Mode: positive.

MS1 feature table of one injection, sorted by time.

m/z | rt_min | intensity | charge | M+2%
456.846 | 0.33 | 7.7e3 | - | -
527.089 | 0.33 | 7.5e3 | - | -
440.872 | 0.33 | 6.7e3 | - | -
614.982 | 0.33 | 5.6e3 | - | -
608.958 | 0.33 | 4.8e3 | - | -
462.866 | 0.33 | 5.4e4 | - | -
190.913 | 0.33 | 5.4e4 | - | -
374.975 | 0.33 | 5.3e4 | - | -
242.926 | 0.33 | 4.9e4 | - | -
394.877 | 0.33 | 4.6e4 | - | -
426.824 | 0.33 | 3.1e4 | 3 | -
387.009 | 0.33 | 2.9e4 | - | -
546.827 | 0.33 | 2.9e4 | - | -
562.802 | 0.33 | 2.4e4 | - | -
290.850 | 0.33 | 2.4e4 | - | -
630.789 | 0.33 | 2.0e4 | - | -
614.816 | 0.33 | 1.9e4 | - | -
510.787 | 0.33 | 1.9e4 | - | -
371.035 | 0.33 | 1.8e4 | - | -
446.889 | 0.33 | 1.8e4 | - | -
342.862 | 0.33 | 1.7e4 | - | -
530.854 | 0.33 | 1.6e4 | - | -
378.901 | 0.33 | 1.6e4 | - | -
496.813 | 0.33 | 1.5e4 | - | -
367.965 | 0.33 | 1.4e4 | - | -
471.135 | 0.33 | 1.1e4 | - | -
124.922 | 0.33 | 1.1e4 | - | -
598.838 | 0.33 | 1.1e4 | - | -
646.764 | 0.33 | 1.1e4 | - | -
326.888 | 0.33 | 1.1e4 | - | -
682.806 | 0.33 | 1.1e4 | - | -
376.975 | 0.33 | 9.5e3 | - | -
442.965 | 0.33 | 9.3e3 | - | -
351.992 | 0.33 | 9.2e3 | - | -
487.108 | 0.33 | 9.1e3 | - | -
610.887 | 0.33 | 8.4e3 | - | -
106.950 | 0.33 | 8.3e3 | - | -
590.973 | 0.33 | 8.2e3 | - | -
662.901 | 0.33 | 8.0e3 | - | -
233.987 | 0.33 | 6.7e3 | - | -
512.952 | 0.33 | 6.5e3 | - | -
571.932 | 0.33 | 6.3e3 | - | -
403.148 | 0.33 | 5.7e3 | - | -
514.881 | 0.33 | 5.4e3 | - | -
217.020 | 0.33 | 5.2e3 | - | -
355.060 | 0.33 | 4.7e3 | - | -
197.101 | 0.34 | 1.4e4 | - | -
402.982 | 0.34 | 1.3e4 | - | -
179.091 | 0.34 | 9.1e3 | - | -
319.020 | 0.34 | 7.6e3 | - | -
181.962 | 0.34 | 4.3e4 | - | -
201.933 | 0.34 | 3.9e4 | - | -
213.076 | 0.34 | 2.9e4 | - | -
239.921 | 0.34 | 2.6e4 | - | -
165.987 | 0.34 | 1.3e4 | - | -
212.853 | 0.34 | 1.1e4 | - | -
196.877 | 0.35 | 1.6e4 | - | -
180.905 | 0.35 | 1.1e4 | - | -
203.933 | 0.35 | 7.5e3 | - | -
206.057 | 0.35 | 5.3e4 | - | -
158.092 | 0.35 | 5.0e4 | - | -
110.071 | 0.35 | 4.6e4 | 1 | -
189.136 | 0.35 | 2.5e4 | 1 | -
169.985 | 0.35 | 2.1e4 | - | -
358.188 | 0.35 | 1.7e4 | - | -
185.960 | 0.35 | 1.5e4 | - | -
353.053 | 0.35 | 9.9e3 | - | -
263.015 | 0.35 | 9.2e3 | - | -
169.058 | 0.35 | 8.9e3 | - | -
305.920 | 0.35 | 8.5e3 | - | -
157.109 | 0.35 | 7.4e3 | - | -
152.031 | 0.35 | 6.8e3 | - | -
162.957 | 0.35 | 6.4e3 | - | -
151.047 | 0.35 | 6.4e3 | - | -
333.182 | 0.35 | 6.2e3 | - | -
321.894 | 0.35 | 5.5e3 | - | -
385.001 | 0.35 | 4.3e3 | - | -
246.180 | 0.35 | 4.3e3 | - | -
198.086 | 0.36 | 3.8e4 | 1 | -
137.071 | 0.36 | 3.0e4 | - | -
241.032 | 0.36 | 2.7e4 | - | -
320.976 | 0.36 | 1.8e4 | - | -
332.959 | 0.36 | 1.7e4 | - | -
304.163 | 0.36 | 1.5e4 | - | -
348.935 | 0.36 | 1.4e4 | - | -
258.110 | 0.36 | 1.4e4 | - | -
369.028 | 0.36 | 1.2e4 | - | -
305.003 | 0.36 | 9.7e3 | - | -
430.016 | 0.36 | 9.5e3 | - | -
290.149 | 0.36 | 9.2e3 | - | -
223.121 | 0.36 | 8.2e3 | - | -
483.950 | 0.36 | 7.8e3 | - | -
124.999 | 0.36 | 6.7e3 | - | -
451.997 | 0.36 | 6.6e3 | - | -
192.026 | 0.36 | 5.9e3 | - | -
391.195 | 0.36 | 5.6e3 | - | -
112.086 | 0.36 | 5.1e3 | - | -
468.892 | 0.36 | 5.1e3 | - | -
219.050 | 0.36 | 3.8e4 | - | -
84.044 | 0.36 | 3.1e4 | - | -
